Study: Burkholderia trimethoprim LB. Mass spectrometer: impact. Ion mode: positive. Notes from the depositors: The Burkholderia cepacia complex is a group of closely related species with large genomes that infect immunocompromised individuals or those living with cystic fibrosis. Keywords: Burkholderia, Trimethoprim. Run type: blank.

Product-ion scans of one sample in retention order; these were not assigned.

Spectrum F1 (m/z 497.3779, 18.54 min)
Mass	Height
104.983	470
118.997	971
121.013	10000
122.013	700
137.008	7983
138.009	574
153.003	4001
155.019	1224
171.013	2722

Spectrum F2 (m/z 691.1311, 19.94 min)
Mass	Height
115.086	529
691.137	10000

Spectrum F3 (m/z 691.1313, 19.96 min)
Mass	Height
115.086	393
691.137	10000

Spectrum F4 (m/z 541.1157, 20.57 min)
Mass	Height
149.045	84
283.048	155
301.059	118
302.058	116
541.120	10000

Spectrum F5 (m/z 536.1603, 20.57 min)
Mass	Height
73.047	3525
147.065	4263
149.044	5098
167.054	1895
221.083	1064
225.043	923
239.095	975
281.050	8066
282.051	1960
299.061	10000
300.062	2081
301.060	1023
326.964	1345
344.975	1407
503.107	3010
504.107	1508
519.138	2144
536.165	1725

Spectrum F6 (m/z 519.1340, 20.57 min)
Mass	Height
73.047	3311
147.065	3694
149.044	5566
167.055	1726
221.084	1306
223.064	942
225.042	1125
281.051	8120
282.051	2236
283.036	1398
299.061	10000
300.063	2717
301.059	1021
326.966	1013
344.975	1499
415.036	2476
503.108	1912
504.110	896

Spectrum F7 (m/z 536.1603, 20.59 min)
Mass	Height
73.047	3682
147.065	4207
149.044	5635
167.055	1927
221.084	1221
225.043	1236
239.095	959
281.051	8301
282.052	1917
299.061	10000
300.062	2440
301.060	865
326.966	1095
344.977	1859
503.108	2932
504.109	1168
519.139	1522
536.165	1472

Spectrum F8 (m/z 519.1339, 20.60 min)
Mass	Height
73.047	3831
147.065	4333
149.044	5503
167.055	1843
221.084	1310
225.043	1216
239.095	886
281.050	9019
282.051	1777
283.033	1237
299.061	10000
300.062	2505
301.058	917
326.966	1105
344.976	1334
415.036	2177
416.036	1047
503.107	1846

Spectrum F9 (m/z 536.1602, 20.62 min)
Mass	Height
73.047	4116
147.065	4155
149.044	6016
167.055	1838
221.084	1262
225.043	1138
239.095	1093
281.051	8560
282.051	1892
299.061	10000
300.062	2362
326.965	1305
344.977	1609
415.037	1157
503.107	2927
504.108	1226
519.138	1958
536.165	1570

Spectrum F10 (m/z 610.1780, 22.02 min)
Mass	Height
73.047	8872
147.065	3037
149.044	4194
167.055	1440
221.084	5098
222.084	1132
239.095	4041
266.998	4014
281.050	3633
285.009	5479
286.010	1143
299.061	4150
300.062	1129
355.070	10000
356.070	3193
357.069	1591
400.986	1254
610.185	7153

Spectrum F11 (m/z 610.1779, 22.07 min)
Mass	Height
73.047	8257
147.065	3733
149.044	3945
221.084	5571
222.085	1154
239.094	3296
266.999	4829
267.999	1112
281.051	4387
282.051	1092
285.009	5112
286.010	1050
299.061	3894
355.070	10000
356.070	3069
357.068	1542
400.985	1664
610.184	6846

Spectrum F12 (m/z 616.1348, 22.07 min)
Mass	Height
73.047	1456
74.047	669
75.044	533
147.066	541
151.042	620
223.083	633
240.094	594
241.094	652
268.996	556
287.008	782
301.058	663
356.071	575
357.069	1503
358.069	1389
359.065	1036
614.182	2560
616.140	10000

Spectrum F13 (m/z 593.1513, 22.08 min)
Mass	Height
73.047	4167
147.065	1055
149.045	1929
167.055	746
221.084	2288
222.085	609
239.094	2391
240.095	512
267.000	1902
281.051	1541
282.048	488
285.011	2444
299.061	2012
355.069	10000
356.071	3440
357.068	910
371.102	699

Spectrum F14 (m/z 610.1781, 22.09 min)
Mass	Height
73.047	7168
147.065	3125
149.044	3821
221.084	5669
222.085	1106
239.095	3115
266.999	4578
267.999	1046
281.051	4124
282.051	1143
285.009	4614
286.010	1059
299.061	3425
355.069	10000
356.070	2991
357.067	1547
400.985	1760
610.184	6860

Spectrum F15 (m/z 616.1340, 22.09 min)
Mass	Height
73.047	1025
74.049	333
75.044	452
147.065	335
149.045	372
150.044	334
222.085	378
223.081	602
239.095	318
241.095	531
268.998	382
287.008	546
301.058	507
357.068	1109
358.066	824
359.065	810
614.181	1690
616.140	10000

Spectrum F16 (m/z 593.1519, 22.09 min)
Mass	Height
73.047	5298
147.065	1145
149.044	1600
167.054	612
221.084	2617
239.094	2339
240.094	544
266.999	1884
281.051	1447
282.051	504
285.009	3110
286.012	515
299.061	2174
300.061	656
355.070	10000
356.070	2661
357.068	1478
371.101	657

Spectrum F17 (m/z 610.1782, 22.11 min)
Mass	Height
73.047	7192
147.065	3289
149.044	3418
221.084	5698
222.085	1132
239.094	3044
266.998	5068
267.999	1190
281.051	4392
282.051	1091
285.009	4597
286.009	1032
299.061	3623
355.069	10000
356.070	3091
357.067	1483
400.985	1956
610.184	6460

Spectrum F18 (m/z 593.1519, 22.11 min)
Mass	Height
73.047	3965
147.065	1405
149.045	1912
167.054	479
221.084	2485
222.084	430
239.095	1973
266.998	2184
268.979	451
281.050	1830
285.009	2666
299.062	1952
300.062	580
355.069	10000
356.070	2634
357.068	1550
371.099	554
400.984	614

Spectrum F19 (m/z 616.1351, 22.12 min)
Mass	Height
73.047	1159
149.045	406
149.063	379
151.043	290
221.083	337
222.083	288
223.082	512
268.996	348
283.049	295
287.008	465
301.061	316
303.057	274
356.071	293
357.068	1077
358.068	775
359.065	896
614.180	1695
616.140	10000

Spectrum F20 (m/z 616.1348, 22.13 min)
Mass	Height
73.047	1102
74.048	381
75.044	465
149.045	618
151.043	337
221.084	385
223.081	604
241.091	329
268.997	458
283.050	457
284.048	324
287.006	536
301.060	602
357.069	1124
358.068	532
359.066	815
614.180	1406
616.141	10000

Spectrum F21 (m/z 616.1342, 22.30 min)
Mass	Height
73.047	1878
149.044	558
151.043	602
268.998	696
283.048	651
357.067	1571
358.068	1227
359.066	1304
614.182	2815
616.140	10000

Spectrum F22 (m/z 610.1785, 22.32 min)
Mass	Height
73.047	7266
147.065	3125
149.044	3523
221.084	5859
222.085	955
239.094	3582
266.999	4094
267.999	1039
281.051	3962
282.052	1006
285.009	4558
286.010	1120
299.061	3689
355.069	10000
356.070	3022
357.067	1272
400.985	1432
610.184	6411

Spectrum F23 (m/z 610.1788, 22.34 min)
Mass	Height
73.047	8838
147.065	3530
149.044	3994
221.084	5420
222.084	1086
239.094	4255
266.999	5151
281.051	4292
282.051	1024
285.009	5444
286.010	1305
299.062	4072
300.063	1030
355.070	10000
356.070	3091
357.068	1460
400.984	1567
610.183	6670

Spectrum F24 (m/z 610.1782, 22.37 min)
Mass	Height
73.047	10000
147.065	3633
149.044	4802
221.084	5801
239.094	4351
266.998	4966
281.051	4590
282.051	1166
285.009	6094
286.010	1196
299.061	4731
300.063	1154
355.069	9692
356.070	2915
357.068	1455
400.984	1785
418.996	1224
610.184	6841

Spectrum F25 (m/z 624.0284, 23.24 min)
Mass	Height
289.942	262
331.953	335
351.960	220
393.970	445
413.977	299
415.971	287
455.988	417
475.994	397
477.990	494
540.006	1043
541.013	213
558.017	364
622.029	10000

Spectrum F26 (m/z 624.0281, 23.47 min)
Mass	Height
269.935	202
289.944	296
291.938	238
331.952	435
351.961	264
393.971	555
413.976	285
415.970	278
455.986	377
475.995	409
477.989	523
540.006	1100
541.008	206
558.017	386
622.029	10000
624.034	446

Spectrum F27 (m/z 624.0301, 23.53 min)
Mass	Height
269.936	325
331.952	393
393.970	433
413.977	380
455.989	418
475.993	458
477.989	469
540.005	1059
558.014	435
622.028	10000

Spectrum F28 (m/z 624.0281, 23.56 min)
Mass	Height
393.971	551
413.975	446
455.985	515
475.993	556
477.988	637
540.007	1283
558.018	433
622.029	10000

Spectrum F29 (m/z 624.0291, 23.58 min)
Mass	Height
269.936	303
289.942	496
331.950	444
393.970	571
475.996	507
477.991	654
540.007	1085
622.029	10000

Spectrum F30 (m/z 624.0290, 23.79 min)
Mass	Height
269.936	342
331.953	563
393.970	886
413.977	327
415.972	490
455.987	414
477.989	817
540.006	1520
558.017	533
622.029	10000

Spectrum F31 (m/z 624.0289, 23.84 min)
Mass	Height
125.991	260
331.954	479
351.959	419
393.970	607
413.977	358
455.987	446
475.992	346
477.990	569
540.004	1081
622.029	10000
624.038	399

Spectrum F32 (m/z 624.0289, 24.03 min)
Mass	Height
125.991	225
269.937	325
289.941	297
290.926	295
351.956	327
393.968	664
413.978	436
415.971	556
455.987	645
475.995	453
477.990	588
540.006	1238
558.017	421
622.028	10000

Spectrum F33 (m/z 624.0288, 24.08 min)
Mass	Height
393.970	622
413.978	313
415.974	290
477.988	424
540.008	1089
558.017	323
622.029	10000
624.036	413

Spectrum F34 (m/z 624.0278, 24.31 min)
Mass	Height
125.991	331
331.955	572
393.973	804
413.980	353
415.970	475
455.986	638
475.996	611
477.990	714
540.007	1388
558.017	467
622.029	10000
